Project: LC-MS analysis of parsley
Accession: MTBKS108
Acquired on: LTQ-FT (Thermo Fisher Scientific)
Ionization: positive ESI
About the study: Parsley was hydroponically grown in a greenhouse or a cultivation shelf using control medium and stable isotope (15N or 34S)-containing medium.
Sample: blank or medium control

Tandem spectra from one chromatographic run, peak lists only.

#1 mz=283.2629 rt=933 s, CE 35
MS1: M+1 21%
265.2832 999; 267.1329 383; 133.0696 327; 177.0999 266; 94.9213 146; 195.1768 76; 268.1315 76; 120.9986 73; 135.1735 70; 241.1866 69; 149.1339 69

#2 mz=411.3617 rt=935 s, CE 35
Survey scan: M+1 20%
393.4245 999; 271.3414 91; 175.1298 90; 239.1572 85; 203.0881 76; 395.9163 71; 163.1171 63; 157.0847 60; 306.0123 56; 369.8113 54; 382.7616 48; 197.1167 48

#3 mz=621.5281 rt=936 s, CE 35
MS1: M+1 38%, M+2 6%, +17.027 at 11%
313.3057 999; 494.8918 587; 545.3544 335; 255.1998 333; 603.8614 311; 593.3035 216; 563.4691 192

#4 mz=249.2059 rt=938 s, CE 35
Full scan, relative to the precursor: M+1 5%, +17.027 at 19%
172.9776 999; 114.8715 216; 230.9521 202; 175.0710 112; 117.0500 111; 207.9329 74; 100.9340 51

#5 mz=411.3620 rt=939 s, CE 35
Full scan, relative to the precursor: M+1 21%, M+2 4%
393.4319 999; 369.8643 226; 156.8099 193; 177.1010 180; 337.1790 170; 175.1889 167; 141.9736 163; 257.2486 125; 185.1444 122; 354.4211 111; 149.1299 102; 247.2528 96; 127.1495 88; 173.1836 64; 245.1703 50; 269.3077 49; 323.3780 49; 298.2562 45; 130.9607 45; 233.2671 44; 365.2033 44

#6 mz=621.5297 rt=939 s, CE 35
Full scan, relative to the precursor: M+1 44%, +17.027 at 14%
371.3962 999; 551.8277 619; 603.2552 570; 487.3956 518; 563.5573 477; 401.0935 417

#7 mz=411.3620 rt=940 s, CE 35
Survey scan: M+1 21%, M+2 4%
395.4304 999; 255.1377 83; 300.9826 78

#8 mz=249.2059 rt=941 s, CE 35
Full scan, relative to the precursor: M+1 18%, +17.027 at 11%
173.0374 999; 114.8936 296; 231.0753 215; 193.2322 71; 116.9932 69; 207.9994 66; 100.9012 55; 175.1373 40

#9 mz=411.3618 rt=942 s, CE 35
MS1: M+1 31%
395.4603 999; 385.3166 108; 297.2191 102; 172.9150 66; 367.3372 45; 377.4095 44

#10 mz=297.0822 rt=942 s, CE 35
281.1259 999; 279.1262 152

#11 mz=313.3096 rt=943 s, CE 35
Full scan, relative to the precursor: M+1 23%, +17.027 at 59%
295.2545 999; 271.9996 235; 285.3209 171; 141.0730 118; 254.0288 117; 257.0371 115; 267.1093 98; 127.1189 86; 222.7981 84; 304.0322 80; 224.8889 79; 280.9136 68; 249.1726 63; 292.2516 62; 207.1465 62; 235.2795 44; 202.9728 43

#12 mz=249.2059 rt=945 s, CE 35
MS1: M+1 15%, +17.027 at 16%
173.0261 999; 114.9703 330; 231.1088 220; 175.0342 93; 116.9697 52

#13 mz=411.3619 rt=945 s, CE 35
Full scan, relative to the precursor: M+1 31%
395.4346 999; 367.4361 80; 371.8064 58; 355.4005 50; 301.3115 50; 377.3763 47

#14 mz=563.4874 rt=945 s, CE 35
312.9789 999; 544.5272 908; 324.1473 757; 371.3417 693; 480.1203 494; 535.3782 470; 405.1168 348; 518.4516 347

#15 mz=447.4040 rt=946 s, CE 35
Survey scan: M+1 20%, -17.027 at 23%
411.4510 999; 429.3726 926; 254.8896 461; 393.6721 379; 431.1060 328; 343.3949 266; 313.0994 222; 264.2227 208; 367.0456 208; 213.1159 179; 346.1927 164; 371.4106 164; 390.7228 164; 194.9046 121; 204.9821 107

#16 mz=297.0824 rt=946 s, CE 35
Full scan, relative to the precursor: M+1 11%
281.0328 999; 279.1922 92

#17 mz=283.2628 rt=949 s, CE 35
265.2274 999; 267.1127 384; 133.0258 379; 247.2220 288; 177.1242 190; 88.9090 186; 135.0749 154; 268.1054 79; 97.0267 77; 95.0219 75; 239.1180 65; 198.9873 51; 266.1031 46; 195.0455 43; 109.0059 40

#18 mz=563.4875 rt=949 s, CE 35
313.0398 999; 312.3548 750; 544.7093 616; 292.2240 524; 327.3240 480

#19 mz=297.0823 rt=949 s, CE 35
281.1525 999; 278.7420 62

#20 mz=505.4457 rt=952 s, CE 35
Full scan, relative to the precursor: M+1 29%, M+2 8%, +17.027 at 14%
477.6747 999; 268.2325 606; 313.2800 558; 319.2493 509; 371.2792 461

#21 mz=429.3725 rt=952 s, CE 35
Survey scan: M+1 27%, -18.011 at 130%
411.4547 999; 393.4789 157; 383.1924 105; 331.3944 91; 341.1642 79; 257.2565 70; 369.3424 62; 353.2344 60; 299.1171 50; 414.1881 49; 221.1869 47; 288.1692 46

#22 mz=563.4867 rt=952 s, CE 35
371.1272 999; 254.9609 457; 544.9324 411; 527.2672 386; 521.2502 362; 541.3154 341; 516.9512 308

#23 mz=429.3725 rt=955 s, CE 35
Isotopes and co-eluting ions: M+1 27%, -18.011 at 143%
411.3297 999; 221.1742 139; 217.0077 124; 273.2254 116; 385.2034 88; 383.7200 74; 203.1359 72; 410.4081 71; 154.9302 62; 315.3817 61; 235.2424 55; 289.1818 55; 257.1767 52; 301.2496 51; 275.2512 47; 353.2471 44

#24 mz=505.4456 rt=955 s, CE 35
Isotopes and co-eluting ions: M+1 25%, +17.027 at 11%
313.2409 999; 255.0851 459; 487.3340 166; 482.8532 113; 492.5154 113; 371.1936 104; 417.4543 103; 476.3770 77

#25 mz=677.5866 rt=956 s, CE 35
453.3447 999; 631.4194 919

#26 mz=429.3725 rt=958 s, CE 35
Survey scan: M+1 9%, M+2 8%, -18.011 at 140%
133.0561 999; 414.0810 842; 383.2787 817; 235.2590 739; 289.2126 684; 415.0097 674; 217.2518 524; 144.9519 428; 353.6534 427; 271.2548 422; 315.3432 411; 241.2024 390; 323.2720 355; 179.1704 313; 161.0894 299; 285.3292 273; 163.0287 252; 365.1772 233; 147.1705 233; 215.1793 233; 259.2065 233; 174.9640 232

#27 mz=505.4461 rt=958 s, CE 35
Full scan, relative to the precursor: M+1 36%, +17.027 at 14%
371.4048 999; 487.0523 609; 459.2583 543; 370.6542 478; 429.1717 384; 445.8233 362; 488.4995 332; 186.0912 307; 460.1607 306; 251.1391 252

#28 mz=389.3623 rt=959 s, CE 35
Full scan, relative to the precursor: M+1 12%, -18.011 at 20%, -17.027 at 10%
371.1371 999; 313.0709 569; 254.7871 418; 376.9193 237; 372.1487 226; 380.2639 225; 196.8878 216; 285.2475 204; 245.3112 168; 327.7234 94; 333.2617 87; 366.8819 87; 209.2199 80; 368.2287 71

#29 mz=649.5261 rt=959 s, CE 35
634.8453 999; 341.4286 921

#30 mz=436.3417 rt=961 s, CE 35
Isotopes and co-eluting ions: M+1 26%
391.0509 999

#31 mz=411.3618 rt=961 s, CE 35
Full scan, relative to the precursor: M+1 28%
253.0836 999; 243.2268 753; 271.2913 738; 156.8478 578; 132.9981 500; 351.2383 453; 144.9140 354; 287.2975 350; 175.1311 332; 383.1587 311; 160.8792 311; 149.0922 290; 188.9795 290; 142.0709 272; 165.1412 268; 307.3124 268; 365.2477 247; 357.2085 247; 330.8510 226; 275.1499 226; 369.1988 225; 211.2657 205

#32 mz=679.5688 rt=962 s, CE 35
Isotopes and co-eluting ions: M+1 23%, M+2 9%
309.3922 999; 348.6712 235; 371.2066 164

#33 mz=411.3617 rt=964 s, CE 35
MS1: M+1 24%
393.4284 999; 157.1331 167; 163.1738 140; 271.2518 121; 213.1548 103; 366.0033 96; 154.9120 83; 327.2610 81; 120.9825 80; 177.1366 77; 159.1184 77; 269.3026 76; 173.0066 73; 205.1779 68; 367.3200 68; 137.0724 63; 253.1013 59; 369.1382 54; 395.9282 54; 331.2951 49; 144.9231 45; 394.0500 43

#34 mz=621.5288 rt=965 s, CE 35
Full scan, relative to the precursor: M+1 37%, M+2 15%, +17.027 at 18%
428.7164 999; 407.4176 576; 312.0850 505; 575.1144 463; 370.8854 425; 313.1896 390; 604.1346 280

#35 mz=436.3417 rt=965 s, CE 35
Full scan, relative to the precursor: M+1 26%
392.2089 999; 283.3044 100; 419.1634 89; 391.3231 76; 185.1581 69; 269.3317 61; 420.9128 55; 395.7560 50

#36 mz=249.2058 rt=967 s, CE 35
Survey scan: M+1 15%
172.9789 999; 114.8898 260; 231.1653 148; 204.9539 115; 193.1883 111; 117.0502 91; 203.0697 45

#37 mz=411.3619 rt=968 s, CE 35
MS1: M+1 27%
239.0974 999; 157.0882 785; 257.2882 676; 271.2604 660; 134.9680 635; 253.1836 515; 310.2948 464; 186.9481 454; 145.0080 407; 281.3178 387; 173.1385 330; 140.9012 310; 162.8353 309; 327.2444 271; 396.9110 256; 269.3003 234; 366.9902 225; 139.0728 210; 159.0774 210; 213.1465 210; 168.9356 196; 211.2706 194

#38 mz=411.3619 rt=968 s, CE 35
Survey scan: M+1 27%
395.4747 999; 371.9174 84; 241.1964 51; 385.2713 49

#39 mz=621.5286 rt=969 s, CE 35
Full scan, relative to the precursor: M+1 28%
254.9918 999; 599.4358 671; 563.4333 640; 313.1685 535; 291.2694 432; 564.6035 296

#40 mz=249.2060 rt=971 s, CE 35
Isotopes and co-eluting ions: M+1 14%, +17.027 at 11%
173.0111 999; 114.9495 356; 231.0128 303; 207.9846 88; 175.0691 67; 117.0719 52; 123.0941 49

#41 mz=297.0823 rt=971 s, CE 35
281.0457 999; 279.3040 121

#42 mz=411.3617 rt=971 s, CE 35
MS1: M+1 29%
395.4237 999; 159.0582 58; 255.2853 43

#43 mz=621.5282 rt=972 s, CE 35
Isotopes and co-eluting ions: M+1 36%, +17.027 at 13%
283.0721 999; 593.7036 758; 459.1821 702; 254.7470 640; 523.9152 520

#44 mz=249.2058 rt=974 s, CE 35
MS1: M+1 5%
173.0185 999; 114.9750 266; 231.0975 239; 193.1549 55; 117.0570 51; 175.0018 46

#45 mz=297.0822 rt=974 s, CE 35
281.0573 999; 279.2161 57

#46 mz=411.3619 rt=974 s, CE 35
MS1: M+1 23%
394.9294 999; 367.3468 975; 297.3252 707; 285.1046 619; 227.1487 597; 239.2071 528; 187.2027 428; 253.1563 384; 254.9323 280; 273.3018 278; 396.4671 264; 261.1774 249; 205.1081 235; 215.0632 219; 389.7096 218; 233.0259 218; 385.2368 205; 277.1656 205; 121.0575 204; 329.3557 190; 338.7633 190; 219.2052 189

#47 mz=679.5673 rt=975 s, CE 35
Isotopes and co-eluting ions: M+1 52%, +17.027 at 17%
309.3820 999; 660.7382 303; 307.2138 302; 670.3426 267; 659.8235 229; 661.8601 176; 427.2112 158

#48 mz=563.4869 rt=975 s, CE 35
545.7856 999; 313.1012 918; 370.6126 333; 522.1723 219

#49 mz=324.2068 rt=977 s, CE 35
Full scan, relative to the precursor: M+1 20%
268.1339 999; 269.2192 635

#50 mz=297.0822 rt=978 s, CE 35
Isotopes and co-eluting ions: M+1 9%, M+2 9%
281.0640 999; 279.0829 66

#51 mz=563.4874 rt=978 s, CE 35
324.6885 999; 313.2899 904; 545.3152 678; 255.1697 451; 499.4947 367; 529.1800 341; 516.8546 340; 310.2035 339; 546.1968 314; 183.0663 313; 383.3145 313; 433.5112 288; 386.9843 260; 547.2098 259

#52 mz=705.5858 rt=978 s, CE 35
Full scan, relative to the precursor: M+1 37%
291.2297 999

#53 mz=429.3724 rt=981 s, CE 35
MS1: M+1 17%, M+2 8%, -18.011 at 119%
411.4365 999; 393.4134 430; 271.3175 171; 387.8357 142; 216.9485 126; 331.3353 121; 247.2851 114; 239.1890 107; 325.3361 99; 341.1312 92; 188.9438 89; 389.0966 75; 327.3151 71; 410.0933 64; 233.2363 61; 400.7002 61; 185.0386 61; 150.9769 57; 313.1702 57; 121.0160 54; 229.1418 50; 353.4184 50

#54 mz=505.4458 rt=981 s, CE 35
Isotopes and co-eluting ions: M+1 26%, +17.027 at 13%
313.2125 999; 487.3222 415; 400.9165 300; 486.4859 254; 434.3461 163; 477.2593 163; 326.2275 163; 419.6753 149; 175.1903 148; 393.3782 147

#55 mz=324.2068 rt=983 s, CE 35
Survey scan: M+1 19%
268.1632 999

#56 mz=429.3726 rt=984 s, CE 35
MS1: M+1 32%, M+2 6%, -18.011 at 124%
411.4362 999; 410.3897 79; 158.9825 77; 327.3832 75; 161.1947 73; 217.2241 73; 413.7429 69; 417.4361 56; 177.2234 53; 295.3442 53; 331.2213 45

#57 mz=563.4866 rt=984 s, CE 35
545.7996 999; 327.3502 832; 328.8087 551; 525.7995 550; 255.2146 549; 310.0936 495

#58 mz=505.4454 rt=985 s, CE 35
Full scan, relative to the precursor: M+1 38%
254.9651 999; 486.9562 691; 175.1965 653; 312.6716 582; 232.9203 498; 429.0846 457; 370.6517 420

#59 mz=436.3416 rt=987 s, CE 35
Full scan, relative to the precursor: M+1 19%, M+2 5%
391.0870 999; 390.4287 96

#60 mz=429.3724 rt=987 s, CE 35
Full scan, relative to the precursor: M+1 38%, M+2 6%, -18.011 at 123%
411.3823 999; 393.4124 285; 289.2698 155; 261.3141 112; 331.3256 80; 347.0584 66; 388.1679 65; 201.0485 63; 221.2419 59; 271.2030 57; 367.6564 55
